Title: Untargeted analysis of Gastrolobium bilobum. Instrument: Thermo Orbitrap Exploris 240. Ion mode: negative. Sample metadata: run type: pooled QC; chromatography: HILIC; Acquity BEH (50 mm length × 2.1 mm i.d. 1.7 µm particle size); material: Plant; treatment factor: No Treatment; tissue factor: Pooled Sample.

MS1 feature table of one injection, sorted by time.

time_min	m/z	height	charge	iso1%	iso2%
1.51	373.117	6.1e4	-	-	-
1.51	130.051	1.7e5	-	-	-
1.51	230.103	8.7e4	-	-	-
1.52	235.082	1.7e5	-	-	-
1.52	161.046	5.9e4	-	-	-
1.52	390.108	1.1e5	-	-	-
1.52	287.008	8.4e4	-	-	-
1.52	94.981	3.7e5	-	-	-
1.52	593.151	3.3e5	1	32	-
1.52	184.061	1.5e5	-	-	-
1.52	656.146	6.9e4	-	-	-
1.52	629.128	5.2e4	-	-	-
1.52	68.996	1.5e5	-	-	-
1.52	449.203	1.2e5	-	-	-
1.52	128.960	8.5e4	-	-	-
1.53	267.072	6.1e4	-	-	-
1.53	188.035	1.6e5	-	-	-
1.53	123.902	1.1e5	-	-	-
1.53	229.874	6.6e4	-	-	-
1.53	189.040	5.7e4	-	-	-
1.53	459.223	5.2e4	-	-	-
1.53	413.218	1.3e5	-	-	-
1.53	66.010	8.8e4	-	-	-
1.53	230.998	6.8e4	-	-	-
1.53	80.002	5.5e4	-	-	-
1.53	151.026	1.9e5	-	-	-
1.53	75.009	1.3e5	-	-	-
1.53	364.032	5.1e4	-	-	-
1.53	181.018	4.4e5	-	-	-
1.53	231.937	2.0e5	-	-	-
1.53	229.000	8.5e4	-	-	-
1.53	287.002	5.6e4	-	-	-
1.54	199.038	2.7e5	-	-	-
1.54	252.051	1.1e5	-	-	-
1.54	342.971	8.7e4	-	-	-
1.54	226.012	6.0e4	-	-	-
1.54	378.810	5.6e4	-	-	-
1.54	351.120	5.2e4	-	-	-
1.54	418.099	2.4e5	1	18	-
1.54	363.029	1.7e5	-	-	-
1.54	209.067	1.6e5	-	-	-
1.54	217.098	7.1e4	-	-	-
1.54	175.025	6.8e4	-	-	-
1.54	182.999	6.7e4	-	-	-
1.54	173.046	5.8e4	-	-	-
1.54	226.057	5.3e4	-	-	-
1.54	230.941	5.3e4	-	-	-
1.54	323.088	2.4e5	1	19	-
1.54	391.080	1.7e5	-	-	-
1.54	284.062	1.7e5	-	-	-
1.54	201.035	8.4e4	-	-	-
1.54	393.077	6.2e4	-	-	-
1.54	259.040	6.2e4	-	-	-
1.54	431.016	6.2e4	-	-	-
1.54	208.061	5.2e4	-	-	-
1.54	353.000	5.2e4	-	-	-
1.54	401.109	2.0e5	-	-	-
1.54	173.004	5.7e4	-	-	-
1.54	366.857	5.2e4	-	-	-
1.54	307.856	5.1e4	-	-	-
1.55	257.043	1.6e5	-	-	-
1.55	247.072	9.0e4	-	-	-
1.55	221.067	8.9e4	-	-	-
1.55	371.098	1.7e5	-	-	-
1.55	182.897	1.3e5	-	-	-
1.55	376.812	1.1e5	-	-	-
1.55	364.872	5.1e4	-	-	-
1.55	214.880	4.1e5	-	-	-
1.55	386.841	2.3e5	-	-	-
1.55	361.070	1.7e5	-	-	-
1.55	199.887	6.5e4	-	-	-
1.55	363.067	6.0e4	-	-	-
1.55	388.841	5.7e4	-	-	-
1.55	189.852	5.4e4	-	-	-
1.55	223.798	5.2e4	-	-	-
1.55	185.866	2.5e5	-	-	-
1.55	388.089	2.0e5	-	-	-
1.55	197.890	1.7e5	-	-	-
1.55	326.830	7.7e4	-	-	-
1.55	337.843	6.4e4	-	-	-
1.55	195.855	6.4e4	-	-	-
1.55	174.956	5.7e4	-	-	-
1.56	180.900	3.6e5	-	-	-
1.56	157.872	1.4e5	-	-	-
1.56	243.171	7.2e4	-	-	-
1.56	341.835	1.8e5	-	-	-
1.56	226.801	1.2e5	-	-	-
1.56	207.919	1.1e5	-	-	-
1.56	143.865	9.0e4	-	-	-
1.56	404.846	8.0e4	-	-	-
1.56	216.877	1.7e5	-	-	-
1.56	188.861	1.0e5	-	-	-
1.56	449.203	6.1e4	-	-	-
1.56	342.877	6.0e4	-	-	-
1.56	338.859	5.6e4	-	-	-
1.56	325.077	5.3e4	-	-	-
1.56	340.837	1.4e5	-	-	-
1.56	140.986	5.4e4	-	-	-
1.57	159.879	6.0e4	-	-	-
1.57	228.088	5.3e4	-	-	-
1.57	387.166	1.4e5	-	-	-
1.57	227.054	7.9e4	-	-	-
1.57	189.852	5.5e4	-	-	-
1.57	240.855	5.3e4	-	-	-
1.57	146.923	7.4e4	-	-	-
1.57	147.030	5.5e4	-	-	-
1.57	267.074	4.6e5	1	14	-
1.57	227.058	8.6e4	-	-	-
1.57	479.140	7.8e4	-	-	-
1.57	362.875	6.7e4	-	-	-
1.57	469.112	5.9e4	-	-	-
1.57	308.067	5.2e4	-	-	-
1.58	307.083	2.3e5	-	-	-
1.58	271.106	1.4e5	-	-	-
1.58	126.905	1.0e5	-	-	-
1.58	335.061	7.0e4	-	-	-
1.58	160.838	6.3e4	-	-	-
1.58	194.924	5.5e4	-	-	-
1.58	330.069	5.2e4	-	-	-
1.58	272.090	2.5e5	-	-	-
1.58	334.102	2.4e5	-	-	-
1.58	342.836	6.8e4	-	-	-
1.58	235.954	5.5e4	-	-	-
1.58	68.996	1.7e5	-	-	-
1.58	309.080	8.2e4	-	-	-
1.58	323.078	7.8e4	-	-	-
1.58	166.994	6.6e4	-	-	-
1.58	236.953	6.0e4	-	-	-
1.59	245.984	2.3e5	-	-	-
1.59	161.009	1.0e5	-	-	-
1.59	350.097	6.8e4	-	-	-
1.59	146.035	5.5e4	-	-	-
1.59	137.987	5.2e4	-	-	-
1.59	234.832	1.3e5	-	-	-
1.59	150.042	6.8e4	-	-	-
1.59	348.859	6.7e4	-	-	-
1.59	146.966	2.7e5	-	-	-
1.59	224.803	1.4e5	-	-	-
1.59	325.862	9.5e4	-	-	-
1.59	267.953	8.4e4	-	-	-
1.59	316.875	6.4e4	-	-	-
1.59	431.119	6.2e4	-	-	-
1.59	178.815	6.0e4	-	-	-
1.59	189.940	5.3e4	-	-	-
1.59	226.012	6.4e4	-	-	-
1.60	231.937	2.3e5	-	-	-
1.60	389.182	2.2e5	-	-	-
1.60	212.979	1.4e5	-	-	-
1.60	280.046	1.3e5	-	-	-
1.60	223.909	1.0e5	-	-	-
1.60	129.976	7.4e4	-	-	-
1.60	237.871	5.6e4	-	-	-
1.60	275.077	9.7e4	-	-	-
1.60	149.046	5.5e4	-	-	-
1.60	100.934	3.2e5	-	-	-
1.60	274.890	6.1e4	-	-	-
1.60	155.874	2.2e5	-	-	-
1.60	147.066	1.5e5	-	-	-
1.60	192.929	1.2e5	-	-	-
1.60	408.823	8.9e4	-	-	-
1.60	229.000	8.1e4	-	-	-
1.60	195.855	6.3e4	-	-	-
1.61	242.052	2.4e5	-	-	-
1.61	244.985	9.7e4	-	-	-
1.61	230.766	7.3e4	-	-	-
1.61	217.030	2.0e5	-	-	-
1.61	311.114	1.3e5	-	-	-
1.61	168.989	8.8e4	-	-	-
1.61	334.077	8.3e4	-	-	-
1.61	472.833	7.0e4	-	-	-
1.61	266.089	3.4e5	1	10	-
1.61	273.891	1.5e5	-	-	-
1.61	80.002	5.6e4	-	-	-
1.61	185.947	1.2e5	-	-	-
1.61	293.049	1.2e5	-	-	-
1.61	195.051	7.2e4	-	-	-
1.61	302.066	6.6e4	-	-	-
1.61	240.871	6.5e4	-	-	-
1.61	153.031	5.9e4	-	-	-
1.61	225.062	5.9e4	-	-	-
1.62	215.033	5.5e5	1	11	-
1.62	335.891	1.9e5	-	-	-
1.62	174.829	1.5e5	-	-	-
1.62	179.056	1.0e5	-	-	-
1.62	227.060	7.4e4	-	-	-
1.62	172.958	7.1e4	-	-	-
1.62	176.826	7.0e4	-	-	-
1.62	349.829	5.3e4	-	-	-
1.62	233.936	3.0e5	-	-	-
1.62	258.916	2.8e5	-	-	-
1.62	234.761	6.8e4	-	-	-
1.62	346.978	6.0e4	-	-	-
1.62	250.072	6.5e5	1	18	-
1.62	339.838	5.2e5	-	-	-
1.62	118.993	3.0e5	-	-	-
1.62	326.903	1.4e5	-	-	-
1.62	113.989	1.2e5	-	-	-
1.62	210.931	7.5e4	-	-	-
1.62	248.960	7.5e4	-	-	-
1.62	194.989	5.7e4	-	-	-
